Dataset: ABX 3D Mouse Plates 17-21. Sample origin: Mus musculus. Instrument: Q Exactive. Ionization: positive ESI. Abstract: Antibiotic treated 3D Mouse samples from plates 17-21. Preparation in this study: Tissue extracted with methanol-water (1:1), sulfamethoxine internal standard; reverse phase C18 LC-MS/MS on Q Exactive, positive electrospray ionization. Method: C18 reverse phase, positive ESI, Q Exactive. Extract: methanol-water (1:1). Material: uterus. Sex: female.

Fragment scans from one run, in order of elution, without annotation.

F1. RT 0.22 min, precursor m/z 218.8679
```
84.960 ... 0.66
162.994 ... 0.25
190.988 ... 1.00
194.973 ... 0.13
200.974 ... 0.24
208.883 ... 0.25
216.080 ... 0.12
218.868 ... 0.22
```

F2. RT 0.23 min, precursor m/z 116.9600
```
57.935 ... 0.15
58.933 ... 0.02
59.931 ... 0.02
70.065 ... 1.00
71.069 ... 0.09
72.937 ... 0.05
74.928 ... 0.03
74.938 ... 0.14
75.936 ... 0.19
76.933 ... 0.08
92.948 ... 0.06
93.946 ... 0.10
94.944 ... 0.03
100.024 ... 0.10
111.957 ... 0.03
116.962 ... 0.03
```

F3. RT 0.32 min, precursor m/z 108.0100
```
53.039 ... 0.38
56.965 ... 0.02
71.930 ... 0.28
72.937 ... 0.43
81.034 ... 1.00
89.940 ... 0.22
90.903 ... 0.13
90.948 ... 0.24
97.008 ... 0.05
108.012 ... 0.27
```

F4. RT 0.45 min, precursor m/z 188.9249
```
74.071 ... 0.07
105.025 ... 0.06
143.015 ... 0.07
170.915 ... 0.38
188.925 ... 1.00
```

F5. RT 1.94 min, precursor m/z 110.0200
```
67.055 ... 0.02
69.934 ... 0.11
72.937 ... 0.07
77.999 ... 0.16
79.054 ... 0.02
81.070 ... 0.05
87.004 ... 1.00
88.004 ... 0.08
90.948 ... 0.03
96.010 ... 0.10
```

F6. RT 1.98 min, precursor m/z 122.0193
```
60.987 ... 0.02
62.930 ... 0.01
72.938 ... 0.08
78.997 ... 0.05
79.018 ... 0.01
79.054 ... 0.01
80.930 ... 0.01
80.945 ... 0.01
84.960 ... 0.01
88.024 ... 0.01
90.948 ... 0.01
91.101 ... 0.01
93.057 ... 0.01
97.008 ... 0.21
99.003 ... 0.05
99.949 ... 0.01
100.024 ... 0.01
104.009 ... 0.03
108.938 ... 0.01
116.966 ... 0.05
120.024 ... 0.01
122.019 ... 1.00
```

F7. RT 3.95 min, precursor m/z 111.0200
```
55.055 ... 0.06
55.935 ... 0.04
56.965 ... 0.02
69.934 ... 0.25
70.942 ... 0.26
70.958 ... 0.45
77.999 ... 0.07
87.004 ... 0.39
88.004 ... 1.00
88.953 ... 0.11
88.968 ... 0.16
89.002 ... 0.21
97.010 ... 0.42
98.007 ... 0.08
106.015 ... 0.02
```

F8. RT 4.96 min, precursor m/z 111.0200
```
55.055 ... 0.02
55.935 ... 0.04
69.934 ... 0.12
70.942 ... 0.22
70.958 ... 0.26
72.938 ... 0.03
77.999 ... 0.09
78.999 ... 0.02
87.004 ... 0.60
88.004 ... 1.00
88.952 ... 0.09
88.968 ... 0.10
89.002 ... 0.18
90.948 ... 0.02
96.009 ... 0.05
97.010 ... 0.47
98.007 ... 0.08
```

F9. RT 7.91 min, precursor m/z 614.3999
```
55.935 ... 0.20
67.055 ... 0.03
71.930 ... 0.06
72.938 ... 0.07
90.948 ... 0.16
112.900 ... 0.03
128.963 ... 0.04
151.977 ... 0.04
238.066 ... 0.05
263.074 ... 0.03
263.308 ... 0.04
275.072 ... 0.07
277.089 ... 0.17
278.095 ... 0.07
295.098 ... 0.06
303.107 ... 0.03
332.144 ... 0.17
334.159 ... 1.00
335.165 ... 0.14
568.285 ... 0.03
```

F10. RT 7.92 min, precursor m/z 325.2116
```
97.101 ... 0.05
116.972 ... 0.08
177.888 ... 0.04
196.184 ... 0.05
210.884 ... 0.05
233.900 ... 0.33
238.879 ... 0.07
243.884 ... 0.07
261.895 ... 0.47
325.211 ... 1.00
```

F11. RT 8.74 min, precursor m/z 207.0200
```
113.964 ... 0.03
115.964 ... 1.00
116.972 ... 0.05
133.975 ... 0.28
156.991 ... 0.04
165.991 ... 0.06
184.002 ... 0.11
```

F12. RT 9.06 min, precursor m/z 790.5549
```
60.081 ... 0.03
81.070 ... 0.03
86.097 ... 0.13
125.000 ... 0.03
146.816 ... 0.02
184.073 ... 1.00
185.077 ... 0.18
186.079 ... 0.04
259.171 ... 0.03
279.736 ... 0.02
397.978 ... 0.03
431.325 ... 0.03
638.287 ... 0.03
680.719 ... 0.03
775.502 ... 0.03
```

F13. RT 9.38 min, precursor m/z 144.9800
```
62.930 ... 0.19
103.956 ... 0.11
120.965 ... 0.03
121.966 ... 1.00
144.982 ... 0.03
```

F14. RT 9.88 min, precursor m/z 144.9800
```
62.929 ... 0.20
103.956 ... 0.12
121.966 ... 1.00
```

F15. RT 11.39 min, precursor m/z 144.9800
```
62.930 ... 0.18
103.956 ... 0.12
121.966 ... 1.00
144.983 ... 0.03
```
